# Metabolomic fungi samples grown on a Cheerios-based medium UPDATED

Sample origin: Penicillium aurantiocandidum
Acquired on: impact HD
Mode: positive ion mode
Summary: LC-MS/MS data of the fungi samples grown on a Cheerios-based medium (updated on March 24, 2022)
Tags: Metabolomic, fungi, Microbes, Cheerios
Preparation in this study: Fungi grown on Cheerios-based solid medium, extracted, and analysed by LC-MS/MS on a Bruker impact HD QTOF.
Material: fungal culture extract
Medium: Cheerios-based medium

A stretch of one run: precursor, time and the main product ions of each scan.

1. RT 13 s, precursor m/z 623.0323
strong (>30%): 623.0345 540.0042
medium (5-30%): 558.0115 541.0060 477.9888 475.9922 455.9875 415.9732 413.9764 393.9699 373.9623 351.9612 331.9487 269.9346

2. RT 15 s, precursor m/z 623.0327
strong (>30%): 623.0285 540.0056 477.9889
medium (5-30%): 602.0170 558.0164 541.0085 475.9926 457.9863 455.9910 415.9745 413.9742 393.9752 290.9274 136.0592

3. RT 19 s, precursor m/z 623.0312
strong (>30%): 623.0312 558.0168 540.0042 477.9881
medium (5-30%): 559.0185 541.0122 475.9940 457.9752 455.9832 415.9752 414.9588 393.9685 331.9505 329.9570

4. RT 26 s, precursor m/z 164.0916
strong (>30%): 164.0913 121.0487 120.0406
medium (5-30%): 162.0735 150.0693 149.0680 148.0578 122.0578 119.0326 108.0424
weak (<5%): 154.9789 123.0573

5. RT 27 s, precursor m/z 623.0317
strong (>30%): 623.0309 558.0150 540.0058 477.9858
medium (5-30%): 541.0057 475.9962 455.9868 415.9716 413.9734 393.9749 351.9583 331.9541 287.9454 266.9263

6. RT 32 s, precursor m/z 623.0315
strong (>30%): 623.0309 558.0154 540.0062
medium (5-30%): 541.0128 477.9920 475.9902 457.9811 455.9870 415.9653 413.9722 394.9701 393.9651 351.9646 204.9736

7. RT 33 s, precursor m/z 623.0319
strong (>30%): 623.0322 540.0060
medium (5-30%): 558.0102 541.0076 478.9842 477.9874 475.9927 457.9837 455.9880 415.9706 393.9698 331.9525 291.9305 287.9485

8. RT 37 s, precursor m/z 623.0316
strong (>30%): 623.0331 540.0039 477.9886
medium (5-30%): 558.0157 541.0135 475.9882 455.9835 415.9746 413.9756 393.9697 353.9479 351.9588 291.9385 125.9903

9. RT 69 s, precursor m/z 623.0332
strong (>30%): 623.0352 540.0074 477.9881
medium (5-30%): 558.0155 541.0121 475.9895 457.9796 455.9885 415.9769 413.9759 395.9691 393.9689 373.9662 331.9533

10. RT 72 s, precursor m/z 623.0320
strong (>30%): 623.0323 540.0045 477.9866
medium (5-30%): 558.0158 541.0040 475.9951 455.9875 415.9698 413.9801 393.9691 351.9607 331.9531
weak (<5%): 329.9572 309.9515

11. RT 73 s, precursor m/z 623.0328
strong (>30%): 623.0323 558.0175 540.0054
medium (5-30%): 541.0044 477.9895 475.9959 457.9845 455.9874 415.9724 413.9779 393.9667 331.9520 289.9435 287.9454

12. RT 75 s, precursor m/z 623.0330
strong (>30%): 623.0319 540.0071 477.9860
medium (5-30%): 558.0203 541.0133 478.9938 475.9925 455.9807 415.9769 413.9753 393.9707 373.9600 290.9212 289.9428

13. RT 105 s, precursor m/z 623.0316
strong (>30%): 623.0336 558.0161 540.0051 477.9875
medium (5-30%): 541.0085 475.9943 455.9864 415.9695 413.9715 394.9644 393.9659 331.9575 311.9459 291.9402

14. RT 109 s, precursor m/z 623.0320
strong (>30%): 623.0336 540.0045 477.9870
medium (5-30%): 602.0193 558.0169 541.0098 475.9942 455.9889 415.9718 413.9773 393.9702 351.9652 331.9526 125.9906

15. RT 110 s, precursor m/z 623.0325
strong (>30%): 623.0330 558.0163 540.0058 477.9875
medium (5-30%): 541.0065 478.9817 475.9950 455.9865 415.9730 413.9749 393.9692 353.9555 331.9509 289.9419

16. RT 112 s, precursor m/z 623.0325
strong (>30%): 623.0326 540.0070 477.9855
medium (5-30%): 558.0146 541.0067 475.9927 455.9888 415.9660 413.9755 393.9684 351.9619 333.9536 331.9506 289.9465

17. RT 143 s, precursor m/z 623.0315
strong (>30%): 623.0327 540.0044
medium (5-30%): 558.0162 541.0112 477.9884 475.9937 457.9796 455.9847 415.9805 413.9788 393.9672 351.9591 331.9562 290.9322

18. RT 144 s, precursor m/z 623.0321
strong (>30%): 623.0333 558.0184 540.0063
medium (5-30%): 541.0048 477.9929 475.9927 457.9769 455.9898 415.9815 413.9804 393.9675 351.9571 331.9537 289.9380

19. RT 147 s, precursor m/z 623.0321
strong (>30%): 623.0322 540.0054 477.9870
medium (5-30%): 558.0143 541.0098 478.9869 475.9909 457.9879 455.9867 415.9692 393.9716 351.9668 333.9480 269.9381

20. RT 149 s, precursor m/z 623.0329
strong (>30%): 623.0316 540.0048
medium (5-30%): 558.0101 541.0101 478.9775 477.9915 475.9974 455.9843 415.9710 413.9725 393.9724 331.9521 291.9382
weak (<5%): 351.9567

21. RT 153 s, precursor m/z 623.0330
strong (>30%): 623.0333 558.0206 540.0072
medium (5-30%): 541.0123 477.9879 475.9918 457.9827 455.9859 415.9720 411.9744 393.9731 371.9684 351.9589 331.9529

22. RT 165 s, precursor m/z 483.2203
strong (>30%): 481.2636 253.1043
medium (5-30%): 254.1051 251.0864
weak (<5%): 425.0307 295.1137 255.1071 237.1106

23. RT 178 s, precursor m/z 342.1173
strong (>30%): 210.0532
medium (5-30%): 246.0743 228.0643 211.0559 209.0759 200.0674 198.0524 186.0533 182.0575 172.0753 158.0591 146.0210 132.0422 120.0431

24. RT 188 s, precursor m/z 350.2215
strong (>30%): 350.2207
medium (5-30%): 322.2259 293.1330 291.1580 237.1117 225.1367 193.0810 191.1544 178.1437 152.1424 139.0767 130.0625 123.0777 81.0689

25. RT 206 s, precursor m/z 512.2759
strong (>30%): 512.2769 495.2495 435.2280
medium (5-30%): 496.2525 477.2381 452.2551 436.2310 206.1166
weak (<5%): 497.2554 437.2362 192.1375 158.0804

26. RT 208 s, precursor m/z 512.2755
strong (>30%): 512.2754 495.2496 435.2277
medium (5-30%): 496.2496 477.2317 437.2310 436.2316 206.1163 158.0799
weak (<5%): 497.2639 453.2578 452.2554 213.1070 140.0670

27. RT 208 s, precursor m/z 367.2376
strong (>30%): 367.2372
medium (5-30%): 307.2167 292.1957 276.1732 264.1730 259.1669 238.1450 236.1418 208.1100 207.1044 206.0958
weak (<5%): 261.1516 221.1185 194.0952

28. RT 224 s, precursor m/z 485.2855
strong (>30%): 485.2877
medium (5-30%): 483.2698 209.0779 165.0527
weak (<5%): 355.1659 295.1485 283.1168 223.0932 197.0749 147.1179 137.0594 123.0798 123.0390 95.0835

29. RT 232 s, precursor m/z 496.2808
strong (>30%): 496.2811 479.2544 419.2329
medium (5-30%): 480.2582 436.2602 420.2352 142.0847
weak (<5%): 461.2456 437.2635 421.2365 176.1425

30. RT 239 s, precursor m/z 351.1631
strong (>30%): 299.0547 287.0899 272.0667
medium (5-30%): 300.0587 284.0298 273.0734 271.0591 258.0477 257.0453 244.0732 243.0609 229.0494 228.0394 227.0709

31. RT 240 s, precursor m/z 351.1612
strong (>30%): 285.0518 215.0103 165.0529
medium (5-30%): 351.1589 321.0524 299.0523 287.0931 273.0698 272.0685 259.1662 257.0406 199.9860 166.0549 137.0958

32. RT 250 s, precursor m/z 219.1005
strong (>30%): 219.1009 204.0776 176.0805 175.0743
medium (5-30%): 189.0526 177.0868 161.0581 105.0691
weak (<5%): 205.0826 190.0547 162.0650 148.0888

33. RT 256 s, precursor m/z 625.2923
strong (>30%): 625.2900 622.0303
medium (5-30%): 623.0325 608.2784 607.2784 558.0155 540.0007 477.9893 209.0795
weak (<5%): 323.1422 295.1482 239.1221 223.0948 123.0402

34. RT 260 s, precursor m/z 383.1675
strong (>30%): 249.0645
medium (5-30%): 250.0708 234.0780 193.0835 179.0666 137.0984 137.0545 134.0943 123.0791 123.0411 121.0613 95.0826
weak (<5%): 138.0633 109.0998

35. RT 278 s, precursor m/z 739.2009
strong (>30%): 381.0951 363.0840
medium (5-30%): 382.0988 364.0887
weak (<5%): 383.2037 383.1686 383.1018 123.0410

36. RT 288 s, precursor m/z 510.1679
strong (>30%): 424.1486 422.1509
medium (5-30%): 425.1445 423.1548 378.0863
weak (<5%): 510.1686 468.1508 360.0737 351.1880 309.1817 267.1184 209.0777 137.0554 97.0645

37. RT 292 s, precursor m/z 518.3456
strong (>30%): 431.2756 184.0715
medium (5-30%): 518.3455 432.2802 415.2848 302.1267 239.0915 185.0751 181.0812 179.0676 124.9970 123.0772 123.0392 104.1066

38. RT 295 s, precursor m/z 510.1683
strong (>30%): 424.1500 422.1512
medium (5-30%): 510.1673 468.1568 425.1484 423.1554 378.0887 377.3161 123.0402
weak (<5%): 432.1779 427.1362 267.1212 209.0782 193.0809

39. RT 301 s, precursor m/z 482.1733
strong (>30%): 394.1568
medium (5-30%): 440.1606 397.1548 396.1558 395.1594 350.0904 222.1334

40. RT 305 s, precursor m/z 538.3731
strong (>30%): 538.3741 278.1595
medium (5-30%): 496.3627 478.3506 279.1624 260.1483 236.1475 144.1012
weak (<5%): 536.3607 162.1113 123.0396

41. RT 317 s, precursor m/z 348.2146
strong (>30%): 348.2145
medium (5-30%): 293.1334 292.1616 291.2308 291.1575 195.0983 163.0742 123.0791 95.0474
weak (<5%): 105.0683

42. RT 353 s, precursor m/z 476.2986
strong (>30%): 476.2986
medium (5-30%): 474.2834 420.2360
weak (<5%): 421.2389 418.2200 305.1714

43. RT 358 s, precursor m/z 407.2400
strong (>30%): 407.2412
medium (5-30%): 293.1364 291.2335 279.1585 277.1357 237.1093 179.0663 161.0917 137.0964 123.1156 123.0804 123.0400 121.0988 95.0815

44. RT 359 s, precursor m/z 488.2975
strong (>30%): 488.2988
medium (5-30%): 432.2341
weak (<5%): 486.4035 434.2535 433.2361 431.3490 209.0772 197.0766 193.0811 151.0756 137.0546 123.0775 123.0400 97.0635

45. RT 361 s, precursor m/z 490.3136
strong (>30%): 490.3138
medium (5-30%): 488.3635 488.2995 487.3597 434.2502
weak (<5%): 435.2469 432.2298 431.3503 241.0849 183.0641 179.1086 147.0775 123.0412 97.0648

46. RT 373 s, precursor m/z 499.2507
strong (>30%): 295.1461 283.1166 255.1208 253.1382 253.1027 251.1245 237.1070 223.0941 209.0743 195.0983 193.0847 181.0806 137.0562 123.0409

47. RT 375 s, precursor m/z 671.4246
strong (>30%): 671.4250 407.2399 360.2141
medium (5-30%): 408.2433 361.2177
weak (<5%): 669.4101 616.3651 615.3610 409.2456 209.0788 181.0829 151.0703 137.0551 123.0401

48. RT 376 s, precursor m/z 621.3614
strong (>30%): 621.3617
medium (5-30%): 521.3080
weak (<5%): 619.4329 619.3716 618.3608 566.3046 565.2971 540.0052 522.3083 519.2942 255.1190 197.0757 181.0830 123.0407

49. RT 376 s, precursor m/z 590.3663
strong (>30%): 590.3676 279.1560
medium (5-30%): 407.2405 329.1559 280.1611 266.1489 255.1196 209.0782 197.0766 181.0828 151.0710 138.0646 137.0561 123.0401

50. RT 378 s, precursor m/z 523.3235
strong (>30%): 523.3239 521.3076
medium (5-30%): 467.2613
weak (<5%): 468.2614 465.2436 279.1240 237.1075 235.1285 223.0889 209.0786 137.0950 123.0403 121.0975 121.0597

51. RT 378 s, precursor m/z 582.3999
strong (>30%): 322.1281 304.1178 276.1221 232.1317 230.1165
medium (5-30%): 294.1327 277.1254 260.1274 258.1104 248.1267 231.1193 204.1369 202.1206 169.0480

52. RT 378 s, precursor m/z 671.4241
strong (>30%): 671.4250 407.2399 360.2126
medium (5-30%): 604.3787 450.2676 449.2631 443.2035 408.2448 376.1946 375.1946 361.2167 279.1561 181.0817 123.0402

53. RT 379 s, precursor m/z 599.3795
strong (>30%): 548.3190 546.3047 378.1902 322.1280 304.1167 302.1016 294.1324 276.1219 232.1320 230.1169
medium (5-30%): 547.3066 390.2262 277.1258 169.0467

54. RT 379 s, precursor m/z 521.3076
strong (>30%): 521.3079
medium (5-30%): 465.2445
weak (<5%): 519.3966 519.3712 519.2823 518.3835 466.2522 409.1840 209.0767 195.0965 181.0842 137.0556 123.0785 123.0406

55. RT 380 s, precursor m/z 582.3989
strong (>30%): 276.1216 230.1165
medium (5-30%): 376.1743 332.1835 322.1267 320.1119 302.1015 277.1262 274.1059 232.1311 231.1185 206.0801 202.1210 179.0328

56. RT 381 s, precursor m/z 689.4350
strong (>30%): 689.4352
medium (5-30%): 633.3710
weak (<5%): 517.3226 381.1727 353.1748 329.1570 307.0952 279.1002 251.1055 237.1096 223.0933 195.0984 181.0839 123.0387

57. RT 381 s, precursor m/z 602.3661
strong (>30%): 602.3668
medium (5-30%): 548.3215 546.3051 353.1721 329.1561 279.1593 255.1218 251.1079 223.0912 209.0763 197.0754 195.1004 137.0562 123.0399

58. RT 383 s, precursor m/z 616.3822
strong (>30%): 616.3826
medium (5-30%): 560.3200
weak (<5%): 563.3411 562.3331 561.3217 535.3213 504.2585 486.2485 329.1558 209.0755 181.0835 123.0404

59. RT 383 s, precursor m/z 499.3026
strong (>30%): 499.3032
medium (5-30%): 497.2783 255.1179 253.1071 237.1064 209.0785 197.0766 195.1006 193.0799 181.0828 179.0665 123.0773 123.0401
weak (<5%): 253.1412

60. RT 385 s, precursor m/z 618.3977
strong (>30%): 618.3986
medium (5-30%): 616.3832 562.3322
weak (<5%): 616.4587 615.4579 563.3395 561.3231 560.3246 540.0080 488.2612 369.1700 329.1559 181.0805 123.0400

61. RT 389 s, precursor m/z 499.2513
strong (>30%): 255.1181 253.1034 251.1210 237.1093 223.0928 221.1136 209.0761 197.0769 195.0993 181.0827 179.0669 177.0874 137.0561 123.0387

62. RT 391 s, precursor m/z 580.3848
strong (>30%): 580.3846 404.2433
medium (5-30%): 524.3215 479.3209 478.3171 405.2455 376.2473 362.2323 348.1800 330.1696 303.1772 302.1743 246.1130 202.1217

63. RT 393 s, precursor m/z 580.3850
strong (>30%): 580.3859 181.0838 123.0401
medium (5-30%): 478.3144 404.2473 362.2318 348.1848 311.1453 302.1759 251.1266 223.0923 209.0745 197.0754 193.0828

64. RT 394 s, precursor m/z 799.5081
strong (>30%): 799.5085
medium (5-30%): 664.4097 663.4083 279.1564 123.0400
weak (<5%): 797.4928 743.4413 407.2388 360.2171 255.1189 253.1041 181.0826 179.0668 137.0556

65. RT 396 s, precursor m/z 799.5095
strong (>30%): 799.5094 488.2984 407.2398
medium (5-30%): 664.4110 663.4080 489.3013 408.2430 279.1555
weak (<5%): 490.3076 360.2157 266.1466 219.1208 151.0713 123.0396

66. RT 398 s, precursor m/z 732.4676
strong (>30%): 732.4681
medium (5-30%): 730.4526 676.4039
weak (<5%): 677.4082 674.3878 620.3416 602.3324

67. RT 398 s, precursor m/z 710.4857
strong (>30%): 386.1965 376.1396 348.1444 330.1340 302.1386 286.1429 284.1278
medium (5-30%): 404.2073 394.1497 377.1430 358.1283 332.1478 314.1386 312.1231

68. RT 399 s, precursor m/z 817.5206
strong (>30%): 817.5212
weak (<5%): 762.4584 761.4634 732.4681 646.4010 645.4099 385.1828 351.1825 253.1063 237.1081 209.0794 197.0784 195.0950 123.0397

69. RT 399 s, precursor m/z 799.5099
strong (>30%): 799.5114 578.3540 407.2449
medium (5-30%): 732.4608 652.4310 579.3525 577.3502 488.3007 429.2009 253.1032 197.0765 195.0983 137.0567 123.0394

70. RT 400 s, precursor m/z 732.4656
strong (>30%): 732.4652 730.4501
medium (5-30%): 674.3876
weak (<5%): 676.4017 675.3899

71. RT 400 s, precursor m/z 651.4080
strong (>30%): 651.4084 649.3933
medium (5-30%): 595.3447
weak (<5%): 596.3474 594.3329 593.3306 521.2748 279.1554

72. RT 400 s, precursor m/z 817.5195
strong (>30%): 817.5192
weak (<5%): 815.5255 814.5262 761.4548 403.1921 385.1788 295.1555 255.1179 209.0774 197.0742 195.0987 181.0830 137.0550 123.0403

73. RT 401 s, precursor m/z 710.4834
strong (>30%): 460.2726 387.1983 386.1972 376.1390 374.1231 358.2021 330.1310 328.1174 302.1381 300.1221 284.1268 260.0901 256.1293 123.0391

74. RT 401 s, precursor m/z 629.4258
strong (>30%): 379.2109 329.1591 323.1461 305.1370 277.1430 249.0743 221.0800 203.0689 161.0586 137.0560 123.0406
medium (5-30%): 351.2168 237.1090 175.0732

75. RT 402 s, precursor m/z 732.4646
strong (>30%): 732.4649
medium (5-30%): 730.4492 676.4045
weak (<5%): 677.4084 674.3876 602.3250 279.1550 255.1194 209.0759 197.0765 195.0968 181.0813 137.0563 123.0395

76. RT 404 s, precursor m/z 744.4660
strong (>30%): 744.4658
medium (5-30%): 688.4023
weak (<5%): 691.4214 690.4193 689.4049 616.3428 614.3306 255.1182 209.0770 195.0975 181.0833 123.0401

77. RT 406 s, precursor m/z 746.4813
strong (>30%): 746.4797 744.4665
medium (5-30%): 688.4064 663.4127 377.3215
weak (<5%): 690.4229 255.1221 209.0789 197.0788

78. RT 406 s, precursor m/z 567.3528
strong (>30%): 317.1379 289.1427 261.1498 261.0753 233.0804 215.0695 187.0736
medium (5-30%): 363.2149 263.0916 243.0641 205.0860 173.0579 159.0796 123.0407

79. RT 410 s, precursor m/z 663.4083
strong (>30%): 663.4086
medium (5-30%): 607.3452 279.1544
weak (<5%): 661.4299 608.3491 307.1502 255.1176 211.0911 209.0767 197.0779 195.0975 181.0819 137.0558 123.0392

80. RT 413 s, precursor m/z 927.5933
strong (>30%): 927.5937
medium (5-30%): 663.4085 617.3813 616.3823 407.2412 279.1572 219.1229
weak (<5%): 488.3009 408.2427 360.2140 347.2094 266.1473 209.0777 151.0713

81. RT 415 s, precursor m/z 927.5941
strong (>30%): 927.5944
medium (5-30%): 663.4086 616.3827 408.2422 407.2407 279.1568 266.1485 219.1220
weak (<5%): 617.3858 360.2132 347.2079 255.1209 151.0721 123.0393

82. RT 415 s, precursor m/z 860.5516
strong (>30%): 860.5515
medium (5-30%): 858.5367
weak (<5%): 806.4968 805.4903 804.4881

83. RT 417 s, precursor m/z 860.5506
strong (>30%): 860.5506
medium (5-30%): 858.5355
weak (<5%): 805.4913 804.4870

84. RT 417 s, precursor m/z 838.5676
strong (>30%): 514.2788 458.2173 448.1616 420.1647 402.1550 384.1434 356.1481
medium (5-30%): 504.2209 459.2213 440.2071 430.1494 403.1580 374.1589 338.1378

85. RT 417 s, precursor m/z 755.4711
strong (>30%): 755.4708
weak (<5%): 753.4561 700.4080 699.4097 497.3699 496.3633 431.1991 319.0811 237.1063 236.1479 211.0933 209.0767 195.0975 123.0397

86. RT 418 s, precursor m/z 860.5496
strong (>30%): 860.5491 858.5341
weak (<5%): 804.4865 802.4720

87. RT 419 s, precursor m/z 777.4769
strong (>30%): 777.4758
medium (5-30%): 723.4283
weak (<5%): 724.4346 722.4134 721.4122 403.1973 311.1439 267.1172 255.1166 209.0782 197.0774 195.0972 137.0552 123.0399

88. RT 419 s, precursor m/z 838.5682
strong (>30%): 514.2789 486.2809 459.2230 458.2173 448.1580 440.2074 420.1647 412.2093 402.1552 384.1438 356.1506 338.1382 137.0558 123.0402

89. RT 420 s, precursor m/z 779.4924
strong (>30%): 779.4920 777.4774
weak (<5%): 723.4281 721.4185

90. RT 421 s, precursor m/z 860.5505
strong (>30%): 860.5513
medium (5-30%): 858.5334
weak (<5%): 805.4902 804.4854 399.1961 255.1196 237.1078 223.0923 221.1143 197.0772 195.0987 181.0829 137.0563 123.0415

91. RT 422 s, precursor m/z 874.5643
strong (>30%): 874.5641 872.5498
weak (<5%): 816.4883
